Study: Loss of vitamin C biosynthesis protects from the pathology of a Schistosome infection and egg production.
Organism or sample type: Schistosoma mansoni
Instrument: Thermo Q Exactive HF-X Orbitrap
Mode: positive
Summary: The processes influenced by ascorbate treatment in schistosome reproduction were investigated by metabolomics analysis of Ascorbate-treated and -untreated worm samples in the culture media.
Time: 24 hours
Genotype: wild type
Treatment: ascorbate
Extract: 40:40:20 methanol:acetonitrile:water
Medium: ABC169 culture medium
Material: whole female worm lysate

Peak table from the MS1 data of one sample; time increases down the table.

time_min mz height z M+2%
12.05 275.977 1.1e5 - -
12.05 114.073 8.9e4 - -
12.05 156.040 8.8e4 - -
12.07 79.990 2.0e5 - -
12.07 157.073 1.2e5 - -
12.08 191.076 9.3e5 - -
12.08 371.100 5.3e5 - -
12.08 149.117 1.8e5 - -
12.10 147.145 5.7e5 - -
12.10 359.163 3.1e5 - -
12.10 130.083 2.9e5 - -
12.10 212.152 1.6e5 - -
12.10 128.082 1.3e5 - -
12.10 431.085 1.1e5 - -
12.10 360.218 8.3e4 - -
12.10 481.016 7.9e4 - -
12.12 358.199 1.5e6 1 -
12.12 169.094 5.4e5 - -
12.12 363.045 2.4e5 - -
12.12 97.039 2.1e5 - -
12.12 111.091 1.7e5 - -
12.12 817.991 1.4e5 - -
12.12 375.137 1.3e5 - -
12.12 369.121 1.3e5 - -
12.12 370.294 1.0e5 - -
12.12 213.094 1.0e5 - -
12.14 129.102 9.3e5 - -
12.14 207.050 2.6e5 - -
12.14 385.027 2.4e5 - -
12.14 112.075 2.2e5 - -
12.14 435.145 1.5e5 - -
12.14 899.489 9.1e4 - -
12.16 225.411 2.1e5 - -
12.16 82.065 1.8e5 - -
12.16 185.068 1.7e5 - -
12.16 101.107 1.2e5 - -
12.18 446.119 3.6e5 - -
12.18 148.109 2.9e5 - -
12.18 130.089 2.9e5 - -
12.18 102.091 2.8e5 - -
12.18 130.113 2.3e5 - -
12.18 413.163 2.3e5 - -
12.20 111.074 1.6e5 - -
12.20 423.181 1.4e5 - -
12.22 194.084 2.0e5 - -
12.22 130.089 1.8e5 - -
12.22 110.060 1.4e5 - -
12.22 94.065 1.0e5 - -
12.24 147.080 4.2e5 - -
12.24 84.066 1.5e5 - -
12.24 132.065 8.7e4 - -
12.26 147.119 1.4e5 - -
12.28 80.049 2.4e5 - -
12.28 327.079 2.1e5 - -
12.28 750.073 1.3e5 - -
12.28 125.107 1.0e5 - -
12.29 246.181 3.8e5 - -
12.29 118.110 9.6e4 - -
12.29 239.148 9.4e4 - -
12.33 212.101 1.8e5 - -
12.33 105.042 1.2e5 - -
12.33 481.016 9.1e4 - -
12.33 248.058 7.3e4 - -
12.37 255.097 6.7e5 - -
12.37 177.102 4.0e5 - -
12.37 266.160 1.7e5 - -
12.37 147.080 1.5e5 - -
12.37 212.038 1.2e5 - -
12.37 144.065 8.4e4 - -
12.39 199.180 1.5e5 - -
12.39 310.200 1.1e5 - -
12.41 373.097 1.1e5 - -
12.41 89.071 1.1e5 - -
12.43 175.076 9.7e5 - -
12.43 346.330 2.9e5 - -
12.43 175.136 2.4e5 - -
12.43 546.398 1.8e5 - -
12.43 130.159 1.7e5 - -
12.43 502.372 1.3e5 - -
12.43 121.064 9.0e4 - -
12.43 77.823 7.7e4 - -
12.43 136.086 7.1e4 - -
12.45 175.161 7.2e5 - -
12.45 355.069 2.5e5 - -
12.45 97.076 1.6e5 - -
12.45 100.075 1.5e5 - -
12.45 414.320 1.4e5 - -
12.45 590.424 1.2e5 - -
12.45 1033.392 1.2e5 - -
12.45 140.002 8.3e4 - -
12.45 202.107 7.0e4 - -
12.47 175.132 4.5e5 - -
12.47 161.078 2.3e5 - -
12.47 225.412 2.3e5 - -
12.47 186.123 1.9e5 - -
12.47 117.074 1.7e5 - -
12.47 98.060 1.7e5 - -
12.47 383.216 1.6e5 - -
12.47 160.901 1.4e5 - -
12.47 224.127 1.3e5 - -
12.47 252.143 1.1e5 - -
12.47 167.081 8.1e4 - -
12.49 175.124 1.9e6 - -
12.49 175.126 7.6e5 - -
12.49 70.065 4.9e5 - -
12.49 175.128 4.5e5 - -
12.49 175.130 3.0e5 - -
12.49 172.152 1.7e5 - -
12.49 213.159 1.3e5 - -
12.49 212.164 8.2e4 - -
12.50 175.076 1.2e6 - -
12.50 175.113 7.7e5 - -
12.50 213.074 2.9e5 - -
12.50 175.108 2.8e5 - -
12.50 174.510 2.0e5 - -
12.50 89.079 1.1e5 - -
12.50 178.122 1.1e5 - -
12.50 185.050 9.9e4 - -
12.50 159.095 8.4e4 - -
12.52 175.114 1.6e6 - -
12.52 114.102 2.0e5 - -
12.52 72.081 1.6e5 - -
12.52 419.314 1.6e5 - -
12.52 300.470 1.1e5 - -
12.54 175.122 2.2e6 - -
12.54 175.163 7.9e5 - -
12.54 175.110 3.6e5 - -
12.54 195.087 1.5e5 - -
12.54 159.112 1.4e5 - -
12.54 127.086 1.3e5 - -
12.54 177.046 1.3e5 - -
12.54 225.042 1.1e5 - -
12.54 173.222 1.1e5 - -
12.56 219.082 4.3e5 - -
12.56 175.106 4.0e5 - -
12.56 175.127 2.9e5 - -
12.56 175.730 1.9e5 - -
12.58 386.205 1.8e6 1 5
12.58 197.100 1.4e6 - -
12.58 175.137 3.0e5 - -
12.58 235.056 2.9e5 - -
12.58 125.107 1.8e5 - -
12.58 167.048 9.5e4 - -
12.60 158.092 1.7e6 - -
12.60 194.117 3.5e5 - -
12.60 177.102 3.2e5 - -
12.60 131.129 1.3e5 - -
12.60 172.116 1.2e5 - -
12.60 194.153 9.4e4 - -
12.62 130.097 1.9e6 1 -
12.62 355.085 1.9e5 - -
12.62 249.163 1.5e5 - -
12.62 106.050 1.0e5 - -
12.62 133.097 1.0e5 - -
12.62 403.179 9.8e4 - -
12.62 193.133 9.3e4 - -
12.64 176.116 1.4e6 1 -
12.64 247.166 3.2e5 - -
12.64 162.112 2.4e5 - -
12.64 225.412 2.3e5 - -
12.64 109.076 2.3e5 - -
12.64 170.128 1.9e5 - -
12.64 246.206 1.8e5 - -
12.64 212.101 1.6e5 - -
12.64 70.066 1.4e5 - -
12.64 185.050 1.4e5 - -
12.64 239.105 1.3e5 - -
12.64 143.039 1.2e5 - -
12.64 118.110 1.1e5 - -
12.64 239.148 9.9e4 - -
12.64 371.211 7.2e4 - -
12.66 175.076 9.6e5 1 -
12.66 78.956 1.8e5 - -
12.66 208.169 1.5e5 - -
12.66 157.108 1.3e5 - -
12.68 113.071 2.5e5 - -
12.68 253.096 1.4e5 - -
12.68 225.042 1.1e5 - -
12.68 170.096 8.3e4 - -
12.70 88.021 9.2e4 - -
12.72 136.021 1.6e5 - -
12.72 391.052 1.5e5 - -
12.72 111.044 8.0e4 - -
12.72 81.070 7.9e4 - -
12.73 171.149 1.4e6 - -
12.73 175.161 6.0e5 - -
12.73 369.121 2.0e5 - -
12.73 146.980 1.7e5 - -
12.73 269.107 7.4e4 - -
12.73 72.044 6.7e4 - -
12.75 228.195 1.2e5 - -
12.75 140.001 1.0e5 - -
12.75 346.981 9.8e4 - -
12.75 590.425 9.2e4 - -
12.77 128.070 9.5e5 - -
12.77 169.133 2.9e5 - -
12.77 372.100 1.5e5 - -
12.77 112.050 1.4e5 - -
12.77 144.065 1.2e5 - -
12.77 198.123 1.1e5 - -
